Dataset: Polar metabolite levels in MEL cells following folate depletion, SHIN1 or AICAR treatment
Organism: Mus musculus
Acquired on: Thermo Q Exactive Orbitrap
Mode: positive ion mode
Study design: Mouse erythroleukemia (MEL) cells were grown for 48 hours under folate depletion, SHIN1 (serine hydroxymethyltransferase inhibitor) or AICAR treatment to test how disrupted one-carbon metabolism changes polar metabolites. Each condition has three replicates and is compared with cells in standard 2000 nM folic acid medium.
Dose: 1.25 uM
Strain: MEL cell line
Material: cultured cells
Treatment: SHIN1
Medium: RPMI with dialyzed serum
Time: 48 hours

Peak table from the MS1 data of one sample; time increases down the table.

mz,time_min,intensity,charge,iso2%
714.560,13.77,1.1e6,2,-
144.982,13.77,2.7e5,-,-
857.271,13.77,2.3e5,-,-
175.057,13.77,2.3e5,-,-
175.128,13.82,1.0e6,-,-
779.519,13.82,6.4e5,-,-
157.109,13.84,2.3e5,-,-
175.113,13.86,1.1e6,-,-
112.087,13.86,1.0e6,-,-
612.767,13.86,3.8e5,-,-
173.104,13.86,3.3e5,-,-
245.113,13.86,3.3e5,-,-
131.101,13.86,3.0e5,-,-
185.119,13.86,2.4e5,-,-
185.136,13.86,2.3e5,-,-
386.207,13.89,9.6e5,-,-
175.127,13.89,9.4e5,-,-
218.187,13.89,4.5e5,-,-
197.101,13.94,1.2e6,-,-
116.071,13.94,7.5e5,-,-
70.065,13.94,7.3e5,-,-
129.114,13.94,4.9e5,-,-
174.088,13.94,4.9e5,-,-
219.083,13.94,4.2e5,-,-
659.594,13.94,3.1e5,-,-
138.106,13.96,1.6e6,-,-
158.093,13.96,1.5e6,-,-
152.048,13.96,1.1e6,-,-
136.103,13.96,8.0e5,-,-
184.130,13.96,6.7e5,-,-
145.109,13.96,5.3e5,-,-
154.045,13.96,3.4e5,-,-
207.109,13.96,3.2e5,-,-
203.223,13.96,3.2e5,-,-
215.223,13.96,2.9e5,-,-
75.076,13.96,2.7e5,-,-
167.104,13.96,2.3e5,-,-
481.088,13.99,2.8e5,1,-
287.244,14.01,3.0e5,1,-
270.148,14.01,2.8e5,-,-
175.128,14.16,4.4e5,-,-
175.113,14.21,2.6e5,-,-
252.163,14.44,4.4e5,2,-
490.117,14.53,2.4e5,1,28
156.077,14.75,4.2e5,-,-
181.061,14.75,2.4e5,-,-
128.107,15.55,6.6e5,-,-
147.077,15.60,4.0e5,-,-
258.110,15.60,2.6e5,-,-
119.082,15.63,6.4e5,-,-
164.067,15.78,3.1e5,-,-
172.133,16.08,2.5e5,-,-
261.121,16.23,2.6e5,-,-
163.072,16.28,1.0e6,1,-
89.107,16.28,9.3e5,1,-
72.081,16.35,7.3e5,-,-
176.103,16.45,2.5e5,-,-
75.055,17.03,1.1e6,-,-
143.040,17.30,4.1e5,1,-
105.066,17.33,5.4e5,-,-
129.139,17.48,8.6e5,-,-
165.087,17.50,1.2e6,1,-
250.051,17.53,4.1e5,1,-
129.139,17.60,9.1e5,-,-
140.972,17.60,5.3e5,-,-
180.964,17.60,4.9e5,-,-
166.975,17.62,3.0e5,-,-
130.958,17.65,8.1e5,-,-
144.928,17.65,6.7e5,-,-
212.033,17.70,7.6e5,-,-
234.930,17.70,3.2e5,-,-
226.937,17.70,2.6e5,-,-
128.948,17.72,1.1e6,-,-
128.945,17.72,4.7e5,-,-
128.944,17.72,2.6e5,-,-
128.994,17.72,2.6e5,-,-
286.928,17.74,2.3e5,-,-
128.949,17.77,1.3e6,-,-
895.786,17.77,3.4e5,-,-
292.908,17.77,2.8e5,-,-
484.896,17.77,2.6e5,-,-
128.992,17.79,5.9e5,-,-
740.785,17.79,3.2e5,-,-
444.874,17.79,2.8e5,-,-
128.949,17.81,1.6e6,-,-
601.848,17.81,1.2e6,-,-
435.855,17.81,1.0e6,-,-
497.856,17.81,8.6e5,-,-
466.857,17.81,7.4e5,-,-
413.873,17.81,6.7e5,-,-
749.802,17.81,6.2e5,-,-
559.856,17.81,5.6e5,-,-
842.803,17.81,4.1e5,-,-
709.784,17.81,3.1e5,-,-
475.874,17.81,2.8e5,-,-
91.717,17.81,2.7e5,-,-
371.883,17.81,2.6e5,-,-
106.972,17.81,2.4e5,-,-
700.768,17.81,2.4e5,-,-
644.340,17.81,2.3e5,-,-
420.867,17.84,1.9e6,1,7
694.848,17.84,1.1e6,-,-
685.829,17.84,9.6e5,-,-
727.821,17.84,9.4e5,-,-
643.839,17.84,9.1e5,-,-
875.776,17.84,6.5e5,-,-
550.838,17.84,6.4e5,-,-
791.794,17.84,6.1e5,-,-
656.802,17.84,4.6e5,-,-
990.759,17.84,4.4e5,-,-
625.788,17.84,4.1e5,-,-
917.769,17.84,3.9e5,-,-
549.870,17.84,3.5e5,-,-
655.833,17.84,3.5e5,-,-
186.944,17.84,3.3e5,-,-
937.777,17.84,3.1e5,-,-
751.775,17.84,2.7e5,-,-
128.958,17.86,2.0e6,-,-
275.914,17.86,2.0e6,-,-
130.958,17.86,1.9e6,-,-
906.777,17.86,1.3e6,-,-
804.759,17.86,1.2e6,-,-
393.864,17.86,1.1e6,-,-
398.885,17.86,1.0e6,1,-
780.803,17.86,9.4e5,-,-
826.740,17.86,9.2e5,-,-
665.821,17.86,9.1e5,-,-
769.812,17.86,8.8e5,-,-
844.775,17.86,8.6e5,-,-
455.865,17.86,8.0e5,-,-
466.842,17.86,7.2e5,-,-
590.857,17.86,6.6e5,-,-
128.914,17.86,6.5e5,-,-
128.961,17.86,6.4e5,-,-
360.878,17.86,5.9e5,-,-
425.868,17.86,5.8e5,-,-
853.795,17.86,5.7e5,-,-
968.777,17.86,5.0e5,-,-
382.879,17.86,4.8e5,-,-
729.793,17.86,4.5e5,-,-
274.926,17.86,4.3e5,-,-
897.757,17.86,3.7e5,-,-
886.766,17.86,3.6e5,-,-
954.685,17.86,3.6e5,-,-
948.767,17.86,3.5e5,-,-
527.887,17.86,3.3e5,1,-
728.323,17.86,2.8e5,-,-
168.953,17.86,2.8e5,-,-
292.921,17.86,2.5e5,-,-
888.742,17.86,2.4e5,-,-
815.748,17.86,2.3e5,-,-
529.358,17.86,2.2e5,-,-
822.795,17.88,1.7e6,1,-
276.914,17.88,1.2e6,-,-
864.786,17.88,6.0e5,-,-
404.887,17.88,3.7e5,-,-
910.721,17.88,3.5e5,-,-
866.758,17.88,3.3e5,-,-
297.921,17.88,3.3e5,-,-
870.702,17.88,3.0e5,-,-
413.266,17.88,2.9e5,1,-
102.974,17.88,2.7e5,-,-
848.719,17.88,2.7e5,-,-
659.778,17.88,2.4e5,-,-
465.887,17.89,3.8e5,-,-
764.739,17.91,1.3e6,-,-
698.766,17.91,1.0e6,-,-
541.820,17.91,9.8e5,-,-
742.758,17.91,9.0e5,-,-
928.759,17.91,8.5e5,-,-
528.857,17.91,8.3e5,-,-
519.840,17.91,7.9e5,-,-
623.829,17.91,7.7e5,-,-
707.811,17.91,7.6e5,-,-
499.828,17.91,7.3e5,-,-
811.803,17.91,7.0e5,-,-
509.851,17.91,4.9e5,1,-
583.811,17.91,4.7e5,-,-
517.866,17.91,3.8e5,-,-
464.857,17.91,3.7e5,-,-
645.811,17.91,3.7e5,-,-
771.784,17.91,3.6e5,-,-
932.704,17.91,3.5e5,-,-
792.295,17.91,3.1e5,-,-
539.848,17.91,7.3e5,-,-
413.860,17.91,4.9e5,-,-
212.936,17.93,1.9e6,-,-
720.775,17.93,1.7e6,1,-
800.812,17.93,1.6e6,1,-
782.776,17.93,1.6e6,-,-
760.794,17.93,1.3e6,-,-
610.865,17.93,1.1e6,-,-
581.838,17.93,1.0e6,-,-
696.821,17.93,1.0e6,1,-
612.838,17.93,1.0e6,-,-
833.786,17.93,7.3e5,-,-
634.821,17.93,7.1e5,-,-
718.803,17.93,6.9e5,-,-
561.829,17.93,6.8e5,-,-
674.838,17.93,6.8e5,-,-
758.821,17.93,6.6e5,-,-
605.793,17.93,6.0e5,-,-
477.847,17.93,5.7e5,-,-
802.784,17.93,4.2e5,-,-
687.802,17.93,3.9e5,-,-
813.776,17.93,3.5e5,-,-
615.814,17.93,3.0e5,-,-
667.794,17.93,3.0e5,-,-
91.717,17.93,2.8e5,-,-
959.757,17.93,2.5e5,-,-
442.901,17.94,3.3e5,-,-
354.895,17.96,1.7e6,-,-
358.918,17.96,1.1e6,-,-
884.795,17.96,1.0e6,-,-
603.821,17.96,6.9e5,-,-
274.895,17.96,4.9e5,-,-
633.850,17.96,3.7e5,-,-
950.739,17.96,3.0e5,-,-
593.832,17.96,3.0e5,-,-
298.922,17.96,2.6e5,-,-
656.833,17.96,2.4e5,-,-
128.915,17.98,6.6e5,-,-
778.830,17.98,6.5e5,-,-
651.825,17.98,3.7e5,-,-
600.816,17.98,3.6e5,-,-
699.796,17.98,2.6e5,-,-
872.772,17.98,2.6e5,-,-
673.806,17.98,2.4e5,-,-
695.788,17.98,2.2e5,-,-
426.869,18.00,3.5e5,-,-
536.843,18.00,3.0e5,-,-
830.781,18.00,3.0e5,-,-
684.798,18.00,3.0e5,-,-
547.834,18.00,2.9e5,-,-
662.816,18.00,2.9e5,-,-
704.806,18.00,2.9e5,-,-
693.816,18.00,2.8e5,-,-
516.834,18.00,2.6e5,-,-
788.789,18.00,2.6e5,-,-
642.807,18.00,2.5e5,-,-
746.799,18.00,2.4e5,-,-
799.780,18.00,2.3e5,-,-
682.825,18.00,2.2e5,-,-
78.956,18.03,1.6e6,-,-
622.797,18.03,4.1e5,-,-
757.789,18.03,2.8e5,-,-
819.790,18.03,2.7e5,-,-
631.815,18.03,2.5e5,-,-
736.750,18.05,4.9e5,-,-
754.785,18.05,4.9e5,-,-
780.713,18.05,3.5e5,-,-
777.798,18.05,2.6e5,-,-
758.730,18.05,2.2e5,-,-
568.785,18.07,1.9e6,-,-
524.821,18.07,1.3e6,1,-
670.804,18.07,9.6e5,-,-
546.804,18.07,9.4e5,1,-
608.777,18.07,8.2e5,-,-
630.785,18.07,7.6e5,-,-
692.785,18.07,7.4e5,-,-
652.768,18.07,7.0e5,-,-
732.804,18.07,5.1e5,-,-
798.750,18.07,4.2e5,-,-
838.768,18.07,4.0e5,-,-
609.834,18.07,3.4e5,-,-
144.921,18.07,3.2e5,-,-
578.834,18.07,2.9e5,-,-
505.843,18.07,2.9e5,-,-
589.825,18.07,2.7e5,-,-
735.807,18.07,2.7e5,-,-
816.787,18.07,2.7e5,-,-
464.819,18.07,2.6e5,-,-
776.766,18.07,2.6e5,-,-
443.842,18.07,2.5e5,-,-
626.839,18.07,2.3e5,-,-
714.740,18.07,2.3e5,-,-
440.839,18.10,1.8e6,1,8
502.839,18.10,1.4e6,-,-
586.821,18.10,9.6e5,-,-
330.877,18.10,9.3e5,-,-
608.803,18.10,9.0e5,-,-
674.748,18.10,8.4e5,-,-
648.822,18.10,8.1e5,-,-
564.840,18.10,7.9e5,-,-
436.841,18.10,6.3e5,-,-
714.767,18.10,6.1e5,-,-
251.895,18.10,5.6e5,-,-
820.732,18.10,2.6e5,-,-
922.750,18.10,2.4e5,-,-
228.007,18.10,2.4e5,-,-
480.857,18.10,1.3e6,1,-
584.759,18.12,8.1e5,-,-
624.750,18.12,3.6e5,-,-
690.722,18.12,3.3e5,-,-
374.867,18.13,3.7e5,-,-
478.795,18.15,1.8e6,-,-
312.892,18.15,1.8e6,-,-
224.913,18.15,1.7e6,-,-
268.902,18.15,1.3e6,-,-
542.858,18.15,1.1e6,1,12
396.874,18.15,1.0e6,-,-
186.918,18.15,7.6e5,-,-
228.910,18.15,6.9e5,-,-
540.795,18.15,6.1e5,-,-
624.776,18.15,4.4e5,-,-
646.759,18.15,4.2e5,-,-
562.777,18.15,4.2e5,-,-
146.932,18.15,4.0e5,-,-
668.741,18.15,3.4e5,-,-
664.795,18.15,3.4e5,-,-
748.777,18.15,3.3e5,-,-
708.759,18.15,3.2e5,-,-
730.741,18.15,3.1e5,-,-
336.872,18.15,2.6e5,-,-
128.963,18.15,2.3e5,-,-
480.792,18.15,2.3e5,-,-
252.890,18.17,1.4e6,-,-
518.787,18.17,7.7e5,1,21
128.961,18.17,6.4e5,-,-
518.813,18.17,6.3e5,1,-
374.828,18.17,5.7e5,-,-
602.796,18.17,4.7e5,-,-
686.777,18.17,3.5e5,-,-
346.851,18.17,2.9e5,-,-
456.813,18.17,9.5e5,1,14
434.831,18.19,1.1e6,1,13
412.848,18.19,7.4e5,-,-
724.733,18.19,2.7e5,-,-
494.769,18.22,1.1e6,-,-
496.831,18.22,7.3e5,1,16
558.831,18.22,6.8e5,-,-
534.761,18.22,5.0e5,-,-
580.813,18.22,4.3e5,-,-
600.733,18.22,3.7e5,-,-
550.735,18.22,3.5e5,-,-
618.769,18.22,3.3e5,-,-
702.751,18.22,3.1e5,-,-
578.752,18.22,2.8e5,-,-
496.767,18.22,2.6e5,-,-
640.750,18.22,2.6e5,-,-
680.769,18.22,2.5e5,-,-
160.893,18.22,2.3e5,-,-
366.822,18.24,1.7e6,1,-
428.797,18.24,1.5e6,1,20
328.866,18.24,1.1e6,-,-
450.805,18.24,9.3e5,-,-
510.743,18.24,7.3e5,1,33
574.806,18.24,6.8e5,-,-
472.787,18.24,5.9e5,1,24
428.822,18.24,5.9e5,-,-
284.876,18.24,5.2e5,-,-
240.886,18.24,5.1e5,-,-
534.787,18.24,4.3e5,1,15
146.932,18.24,4.3e5,-,-
596.788,18.24,4.2e5,-,-
144.935,18.24,3.8e5,-,-
612.761,18.24,3.4e5,-,-
556.769,18.24,3.0e5,-,-
616.706,18.24,2.9e5,-,-
160.908,18.24,2.6e5,-,-
634.743,18.24,2.4e5,-,-
594.725,18.24,2.3e5,-,-
718.725,18.24,2.3e5,-,-
696.743,18.24,2.2e5,-,-
512.805,18.24,5.9e5,1,16
202.892,18.26,1.1e6,-,-
390.802,18.26,4.8e5,-,-
550.761,18.26,2.9e5,-,-
444.771,18.29,7.4e5,1,33
460.745,18.29,5.3e5,1,38
590.780,18.29,5.1e5,-,-
528.779,18.29,4.9e5,1,25
488.761,18.29,4.8e5,-,-
244.884,18.29,4.5e5,-,-
80.954,18.29,4.5e5,-,-
368.820,18.29,4.3e5,-,-
164.898,18.29,2.3e5,-,-
526.717,18.29,4.8e5,1,36
382.796,18.31,1.4e6,1,-
404.778,18.31,1.3e6,1,30
344.840,18.31,8.2e5,1,31
466.779,18.31,5.8e5,1,28
544.753,18.31,4.3e5,-,-
504.735,18.31,3.9e5,-,-
628.735,18.31,3.2e5,-,-
566.734,18.31,2.5e5,-,-
322.858,18.32,2.4e5,-,-
96.928,18.34,1.2e6,-,-
482.753,18.34,3.8e5,1,40
160.909,18.34,3.1e5,-,-
422.750,18.34,2.4e5,-,-
260.858,18.36,1.2e6,-,-
360.814,18.36,8.4e5,1,26
420.752,18.36,7.2e5,-,-
444.796,18.36,5.8e5,-,-
606.754,18.36,3.9e5,-,-
384.794,18.36,3.9e5,-,-
400.768,18.36,3.5e5,-,-
542.691,18.36,2.7e5,1,46
262.856,18.36,2.7e5,-,-
